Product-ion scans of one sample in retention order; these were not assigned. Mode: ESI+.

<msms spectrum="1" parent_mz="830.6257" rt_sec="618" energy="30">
<mass>95.085 107.085 109.101 121.101 146.982 184.073 185.077 491.253 625.518 647.501 648.506 771.493 771.661 772.497</mass>
<ab>3 2 2 3 87 15 3 3 22 100 12 34 2 3</ab>
</msms>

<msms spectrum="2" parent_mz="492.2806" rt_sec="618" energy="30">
<mass>53.634 218.846 239.452 251.603 297.015</mass>
<ab>100 66 67 69 71</ab>
</msms>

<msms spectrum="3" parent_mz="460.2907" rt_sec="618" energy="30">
<mass>155.172 159.065 180.912 401.895</mass>
<ab>49 100 51 55</ab>
</msms>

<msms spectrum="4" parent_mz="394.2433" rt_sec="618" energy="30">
<mass>71.530 167.409</mass>
<ab>100 93</ab>
</msms>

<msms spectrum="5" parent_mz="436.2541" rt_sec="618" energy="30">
<mass>79.055 149.023 229.844 250.010 330.283</mass>
<ab>42 100 53 42 46</ab>
</msms>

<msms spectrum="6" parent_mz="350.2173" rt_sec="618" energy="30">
<mass>54.250 61.048 68.585</mass>
<ab>92 100 96</ab>
</msms>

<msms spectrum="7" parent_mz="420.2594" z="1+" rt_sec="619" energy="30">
<mass>60.313 61.569 66.268 97.973 99.044 105.661</mass>
<ab>92 95 88 84 100 85</ab>
</msms>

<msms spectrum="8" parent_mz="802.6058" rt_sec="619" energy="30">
<mass>89.951 184.073 350.341 543.135 583.332</mass>
<ab>12 100 11 11 11</ab>
</msms>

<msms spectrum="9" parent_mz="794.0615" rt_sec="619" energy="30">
<mass>86.096 125.000 184.073</mass>
<ab>3 1 100</ab>
</msms>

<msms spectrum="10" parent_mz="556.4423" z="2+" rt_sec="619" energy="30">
<mass>133.086 177.113 982.349</mass>
<ab>66 100 60</ab>
</msms>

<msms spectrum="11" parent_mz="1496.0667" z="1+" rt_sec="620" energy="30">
<mass>183.910 184.073 547.540 794.564 1183.545</mass>
<ab>5 100 4 5 5</ab>
</msms>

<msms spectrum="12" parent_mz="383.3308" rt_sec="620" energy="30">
<mass>51.900 86.865 153.993 321.091 383.330</mass>
<ab>26 30 32 32 100</ab>
</msms>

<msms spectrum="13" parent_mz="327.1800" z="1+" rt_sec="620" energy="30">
<mass>69.832 210.829 239.629 310.177</mass>
<ab>99 90 100 88</ab>
</msms>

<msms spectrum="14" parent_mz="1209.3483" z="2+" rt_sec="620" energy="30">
<mass>184.074 228.734 351.343 663.853</mass>
<ab>100 29 29 30</ab>
</msms>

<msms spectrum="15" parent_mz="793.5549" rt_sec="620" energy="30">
<mass>86.096 125.000 146.981 184.073 610.489 734.481</mass>
<ab>4 2 3 100 3 1</ab>
</msms>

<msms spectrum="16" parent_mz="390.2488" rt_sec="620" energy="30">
<mass>65.632 149.023 233.807 370.172</mass>
<ab>11 100 12 11</ab>
</msms>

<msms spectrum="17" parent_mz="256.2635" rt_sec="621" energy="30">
<mass>111.045 150.121 163.797 213.117 256.264</mass>
<ab>19 22 18 20 100</ab>
</msms>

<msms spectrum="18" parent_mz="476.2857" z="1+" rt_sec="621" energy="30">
<mass>88.112 97.065 131.068 177.899 257.954 268.827 274.206 336.658</mass>
<ab>91 100 78 71 70 73 72 65</ab>
</msms>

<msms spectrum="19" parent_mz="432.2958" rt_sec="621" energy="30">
<mass>65.924 70.075 88.112 119.085 244.014 286.216</mass>
<ab>60 69 85 100 79 86</ab>
</msms>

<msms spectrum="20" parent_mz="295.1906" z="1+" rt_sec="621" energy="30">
<mass>86.469 95.294</mass>
<ab>96 100</ab>
</msms>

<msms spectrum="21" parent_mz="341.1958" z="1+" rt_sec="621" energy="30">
<mass>159.560 201.466 220.180 253.449 271.243 324.832</mass>
<ab>87 85 85 100 86 92</ab>
</msms>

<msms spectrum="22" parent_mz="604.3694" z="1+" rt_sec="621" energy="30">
<mass>159.396 197.504 221.699 427.251</mass>
<ab>38 34 34 100</ab>
</msms>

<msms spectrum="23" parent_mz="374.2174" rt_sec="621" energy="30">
<mass>58.173 63.904 88.112 294.410 313.540</mass>
<ab>57 76 100 51 58</ab>
</msms>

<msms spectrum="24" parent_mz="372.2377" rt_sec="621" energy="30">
<mass>53.081 84.042 88.112 103.060 280.268</mass>
<ab>50 45 100 43 44</ab>
</msms>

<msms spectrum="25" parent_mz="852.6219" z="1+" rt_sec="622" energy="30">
<mass>184.073 184.093 277.050 383.413 461.138 794.576</mass>
<ab>100 5 3 3 3 6</ab>
</msms>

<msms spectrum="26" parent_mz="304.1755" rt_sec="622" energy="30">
<mass>54.095 58.299 61.173 74.964 100.101 107.130 118.218 149.423 154.227 199.501</mass>
<ab>100 77 84 94 90 83 83 83 89 85</ab>
</msms>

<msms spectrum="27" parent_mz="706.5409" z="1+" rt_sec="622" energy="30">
<mass>100.989 184.073 274.037 632.803</mass>
<ab>10 100 9 12</ab>
</msms>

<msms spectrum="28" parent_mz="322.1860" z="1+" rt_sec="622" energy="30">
<mass>58.037 69.511 75.735 102.429 127.621 135.184 196.309 261.648</mass>
<ab>74 78 82 74 84 82 100 73</ab>
</msms>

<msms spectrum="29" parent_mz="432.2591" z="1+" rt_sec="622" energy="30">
<mass>52.920 76.984 88.112 320.069</mass>
<ab>48 54 100 65</ab>
</msms>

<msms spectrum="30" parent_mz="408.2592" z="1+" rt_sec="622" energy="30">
<mass>80.081 195.124 360.995 377.907</mass>
<ab>89 100 91 88</ab>
</msms>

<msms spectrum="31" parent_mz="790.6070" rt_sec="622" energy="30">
<mass>110.136 124.841 140.127 184.073 241.299 668.144</mass>
<ab>8 9 10 100 9 11</ab>
</msms>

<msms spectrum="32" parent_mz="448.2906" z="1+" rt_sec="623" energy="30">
<mass>58.619 88.112 120.254 132.676 154.366</mass>
<ab>42 100 47 54 44</ab>
</msms>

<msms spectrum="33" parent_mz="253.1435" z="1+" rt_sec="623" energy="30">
<mass>51.701 61.224 78.047 85.507 103.640 105.744 123.080 130.205 166.257 218.966 250.599</mass>
<ab>84 96 86 91 100 86 99 94 81 92 86</ab>
</msms>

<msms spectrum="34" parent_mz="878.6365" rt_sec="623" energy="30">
<mass>164.057 184.073 192.985 677.749</mass>
<ab>9 100 9 9</ab>
</msms>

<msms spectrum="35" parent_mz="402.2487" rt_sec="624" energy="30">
<mass>70.837 88.111 89.788 91.598 180.562 365.807</mass>
<ab>83 100 81 81 84 96</ab>
</msms>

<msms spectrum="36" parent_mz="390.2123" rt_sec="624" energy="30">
<mass>102.128 149.023 365.481</mass>
<ab>17 100 16</ab>
</msms>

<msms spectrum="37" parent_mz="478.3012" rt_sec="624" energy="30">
<mass>88.112 99.044 259.161 325.804</mass>
<ab>100 49 44 50</ab>
</msms>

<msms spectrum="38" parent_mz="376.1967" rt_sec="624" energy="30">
<mass>53.186 72.261 80.258 80.306 99.044 147.505 218.431</mass>
<ab>82 97 100 77 95 84 78</ab>
</msms>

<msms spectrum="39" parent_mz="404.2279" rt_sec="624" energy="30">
<mass>61.930 88.111 133.984 355.161</mass>
<ab>100 96 89 80</ab>
</msms>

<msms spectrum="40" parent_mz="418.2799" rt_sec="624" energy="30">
<mass>74.885 80.871 110.867 271.121 336.876</mass>
<ab>70 76 81 91 100</ab>
</msms>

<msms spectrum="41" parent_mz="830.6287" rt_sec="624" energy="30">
<mass>95.085 109.101 135.117 146.982 184.073 265.253 467.252 489.239 625.519 626.521 647.501 648.504 771.493 772.492</mass>
<ab>3 1 1 86 5 2 2 4 22 2 100 8 35 3</ab>
</msms>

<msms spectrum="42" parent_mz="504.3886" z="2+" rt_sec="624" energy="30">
<mass>116.966 123.117 202.108 209.158 340.321 371.382 385.264 460.709 504.391 655.327 823.615 987.423</mass>
<ab>20 36 35 25 100 22 21 29 41 27 28 24</ab>
</msms>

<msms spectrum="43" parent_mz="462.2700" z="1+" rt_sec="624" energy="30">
<mass>71.896 88.112 97.065 102.127 225.758 398.725</mass>
<ab>64 100 62 65 61 50</ab>
</msms>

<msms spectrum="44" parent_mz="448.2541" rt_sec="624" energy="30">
<mass>61.305 77.866 84.513 88.112 97.792</mass>
<ab>57 54 57 100 52</ab>
</msms>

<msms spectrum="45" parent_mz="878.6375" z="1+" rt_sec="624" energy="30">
<mass>121.538 184.073 322.981</mass>
<ab>13 100 13</ab>
</msms>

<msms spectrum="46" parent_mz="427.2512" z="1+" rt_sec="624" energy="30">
<mass>69.981 213.005 254.034 427.251</mass>
<ab>36 38 37 100</ab>
</msms>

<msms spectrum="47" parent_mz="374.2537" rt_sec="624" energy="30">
<mass>67.884 117.842 169.088 269.821</mass>
<ab>98 92 100 84</ab>
</msms>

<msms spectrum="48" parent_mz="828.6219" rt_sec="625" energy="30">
<mass>184.073 266.984 352.987 504.345 770.579</mass>
<ab>100 6 5 8 9</ab>
</msms>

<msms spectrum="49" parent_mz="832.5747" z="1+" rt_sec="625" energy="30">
<mass>106.087 146.982 147.986 148.986 184.073 274.307 626.522 627.523 647.498 648.504 649.509 772.499 773.500 832.569</mass>
<ab>3 79 8 4 100 2 9 10 10 34 68 6 22 15</ab>
</msms>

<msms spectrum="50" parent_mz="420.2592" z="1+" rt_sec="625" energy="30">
<mass>62.314 67.283 104.538 113.498 158.335</mass>
<ab>94 86 88 100 92</ab>
</msms>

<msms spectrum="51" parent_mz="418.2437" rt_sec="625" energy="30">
<mass>52.494 61.067 62.713 68.684 88.112 139.617 154.580</mass>
<ab>64 63 54 56 100 58 52</ab>
</msms>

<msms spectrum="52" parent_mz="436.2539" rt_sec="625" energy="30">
<mass>94.987 149.023 163.205 174.132 408.306 415.784</mass>
<ab>34 100 35 37 39 36</ab>
</msms>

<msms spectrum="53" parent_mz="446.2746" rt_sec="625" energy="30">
<mass>62.847 70.683 88.112 90.955 145.298 151.380 346.441</mass>
<ab>44 39 100 35 36 36 41</ab>
</msms>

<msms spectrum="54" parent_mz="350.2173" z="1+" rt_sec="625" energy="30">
<mass>54.800 70.455 144.583 158.558 182.263 231.190</mass>
<ab>95 92 86 96 100 88</ab>
</msms>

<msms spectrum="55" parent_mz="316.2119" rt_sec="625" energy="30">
<mass>60.987 106.116 111.044 113.083 135.105</mass>
<ab>44 52 100 51 52</ab>
</msms>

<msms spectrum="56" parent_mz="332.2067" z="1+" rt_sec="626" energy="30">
<mass>54.011 70.980 262.862 304.713</mass>
<ab>84 90 90 100</ab>
</msms>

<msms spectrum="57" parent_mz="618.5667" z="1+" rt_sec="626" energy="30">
<mass>141.163 343.807 371.666 469.017</mass>
<ab>77 71 80 100</ab>
</msms>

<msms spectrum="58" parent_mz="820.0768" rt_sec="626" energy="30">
<mass>86.096 125.000 146.982 184.073</mass>
<ab>4 2 1 100</ab>
</msms>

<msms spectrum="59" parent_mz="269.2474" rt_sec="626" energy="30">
<mass>57.485 74.649 106.795 155.292</mass>
<ab>100 90 98 89</ab>
</msms>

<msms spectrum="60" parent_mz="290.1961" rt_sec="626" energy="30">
<mass>74.049 169.087 227.129 249.848 252.998</mass>
<ab>38 100 38 35 38</ab>
</msms>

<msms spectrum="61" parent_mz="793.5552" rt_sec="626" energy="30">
<mass>86.096 124.999 146.981 184.073 588.505 610.489 624.504 734.482 793.550</mass>
<ab>4 2 5 100 1 4 1 1 1</ab>
</msms>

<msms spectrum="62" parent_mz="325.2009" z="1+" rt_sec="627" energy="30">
<mass>91.938 100.912 123.080 244.108 268.019 295.973</mass>
<ab>82 95 100 76 80 77</ab>
</msms>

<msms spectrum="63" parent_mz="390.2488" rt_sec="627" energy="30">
<mass>88.111 123.080 149.024 167.035 195.109 201.915</mass>
<ab>23 23 100 27 16 17</ab>
</msms>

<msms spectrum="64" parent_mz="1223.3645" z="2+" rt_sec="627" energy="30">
<mass>184.073 496.625 504.352 526.332 647.502 648.506 658.532 771.493 772.502 808.585 830.563 831.578 884.365 1616.215</mass>
<ab>100 5 9 18 30 7 5 20 8 18 34 13 6 7</ab>
</msms>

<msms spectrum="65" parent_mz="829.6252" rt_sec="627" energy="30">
<mass>88.048 88.055 91.940 97.101 146.982 151.821 184.074 190.844 489.242 526.331 625.516 647.362 647.501 771.496</mass>
<ab>2 2 2 3 83 2 15 2 4 2 19 4 100 34</ab>
</msms>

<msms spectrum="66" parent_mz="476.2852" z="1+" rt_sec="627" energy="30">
<mass>50.845 68.645 73.266 155.107 431.796</mass>
<ab>100 84 88 94 97</ab>
</msms>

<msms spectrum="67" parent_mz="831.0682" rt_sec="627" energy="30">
<mass>95.085 109.101 121.101 146.982 161.132 184.073 467.252 489.239 625.519 626.522 647.501 648.504 771.493 772.495</mass>
<ab>3 2 2 100 2 3 2 5 21 10 89 39 31 15</ab>
</msms>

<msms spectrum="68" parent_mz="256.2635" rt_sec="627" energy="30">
<mass>111.080 113.974 142.992 218.236 256.263</mass>
<ab>18 17 17 20 100</ab>
</msms>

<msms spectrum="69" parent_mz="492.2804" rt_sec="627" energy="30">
<mass>83.380 90.645 102.127 113.440 122.916 353.582</mass>
<ab>73 67 100 73 68 76</ab>
</msms>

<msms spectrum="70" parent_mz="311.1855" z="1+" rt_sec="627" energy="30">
<mass>70.457 71.481 212.862 233.160 246.617</mass>
<ab>77 100 88 95 96</ab>
</msms>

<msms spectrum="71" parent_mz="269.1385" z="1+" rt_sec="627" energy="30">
<mass>90.131 94.766 183.404</mass>
<ab>87 100 86</ab>
</msms>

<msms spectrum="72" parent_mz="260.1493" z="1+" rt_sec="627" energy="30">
<mass>123.082 124.981 222.841 249.016 251.871</mass>
<ab>87 88 100 83 89</ab>
</msms>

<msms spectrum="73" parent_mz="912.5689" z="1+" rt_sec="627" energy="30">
<mass>139.015 146.982 184.074 210.126 323.819 625.521 647.501 771.494 830.568</mass>
<ab>12 48 36 13 14 17 100 34 48</ab>
</msms>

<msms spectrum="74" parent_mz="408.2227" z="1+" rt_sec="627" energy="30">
<mass>63.545 70.046 73.480 169.331 217.477</mass>
<ab>86 83 97 100 84</ab>
</msms>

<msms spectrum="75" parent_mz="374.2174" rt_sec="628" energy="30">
<mass>60.627 69.687 87.044 88.112 130.688 169.086</mass>
<ab>78 64 79 100 65 80</ab>
</msms>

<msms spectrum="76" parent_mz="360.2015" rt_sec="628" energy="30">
<mass>84.568 154.028 158.928</mass>
<ab>100 89 95</ab>
</msms>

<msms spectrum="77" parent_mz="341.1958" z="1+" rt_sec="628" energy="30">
<mass>53.806 62.556 195.101</mass>
<ab>89 100 94</ab>
</msms>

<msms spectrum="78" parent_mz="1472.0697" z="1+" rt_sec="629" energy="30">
<mass>184.073 304.185 349.306 379.990 891.080 1034.492 1224.989 1259.333</mass>
<ab>100 15 14 14 16 16 15 18</ab>
</msms>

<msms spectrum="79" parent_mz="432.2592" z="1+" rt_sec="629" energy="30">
<mass>56.055 88.112 98.104 180.780</mass>
<ab>37 100 43 37</ab>
</msms>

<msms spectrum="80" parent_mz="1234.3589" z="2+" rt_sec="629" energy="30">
<mass>184.072 196.610 361.686 625.516 647.500 648.507 771.490 772.496 830.565 831.572 882.853 1145.457 2119.770 2202.961</mass>
<ab>10 10 9 12 95 40 68 27 100 33 10 10 11 14</ab>
</msms>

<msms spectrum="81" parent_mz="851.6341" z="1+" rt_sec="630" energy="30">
<mass>123.117 124.029 184.073 202.108 284.186 285.190 311.296 312.299 368.353 369.355 402.213 456.199 563.753 652.535</mass>
<ab>23 7 83 13 18 11 17 8 100 47 10 7 9 22</ab>
</msms>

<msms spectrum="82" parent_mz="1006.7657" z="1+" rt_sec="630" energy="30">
<mass>202.108 340.324 385.267 454.415 587.856 647.502 1006.766</mass>
<ab>21 55 44 20 21 24 100</ab>
</msms>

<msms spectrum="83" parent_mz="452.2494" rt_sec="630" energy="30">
<mass>69.034 115.944 118.501 242.932</mass>
<ab>88 100 82 89</ab>
</msms>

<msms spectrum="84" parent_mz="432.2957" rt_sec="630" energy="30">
<mass>51.172 58.231 58.680 72.111 87.512 88.112 99.742 222.605 311.855 316.522 376.266</mass>
<ab>48 47 46 50 53 100 49 53 63 50 52</ab>
</msms>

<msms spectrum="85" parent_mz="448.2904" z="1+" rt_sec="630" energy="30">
<mass>53.765 88.112 142.146 184.587 408.972</mass>
<ab>41 100 37 41 38</ab>
</msms>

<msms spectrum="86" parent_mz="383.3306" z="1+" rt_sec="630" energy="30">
<mass>57.141 88.012 126.725 135.930 342.482 383.331</mass>
<ab>20 22 24 22 25 100</ab>
</msms>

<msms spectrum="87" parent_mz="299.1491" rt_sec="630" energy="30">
<mass>60.390 64.521 69.917 106.817 190.352 246.934</mass>
<ab>98 83 97 88 100 94</ab>
</msms>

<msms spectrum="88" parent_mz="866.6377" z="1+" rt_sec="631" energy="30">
<mass>125.000 184.073 327.289 611.508 808.578</mass>
<ab>1 100 1 2 6</ab>
</msms>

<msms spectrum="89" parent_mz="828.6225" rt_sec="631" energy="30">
<mass>124.999 184.073 645.487 770.570</mass>
<ab>1 100 2 8</ab>
</msms>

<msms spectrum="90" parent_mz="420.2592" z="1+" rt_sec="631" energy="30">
<mass>52.529 56.248 58.105 152.461 166.386 253.013 254.434</mass>
<ab>85 81 100 81 92 85 90</ab>
</msms>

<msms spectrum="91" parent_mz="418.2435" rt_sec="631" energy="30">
<mass>55.920 57.070 88.112 113.059 283.213 324.750</mass>
<ab>80 64 100 79 71 68</ab>
</msms>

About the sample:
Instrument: Thermo Orbitrap ID-X Tribrid
Method: positive mode lipidomics, C18
Run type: pooled QC
Sample: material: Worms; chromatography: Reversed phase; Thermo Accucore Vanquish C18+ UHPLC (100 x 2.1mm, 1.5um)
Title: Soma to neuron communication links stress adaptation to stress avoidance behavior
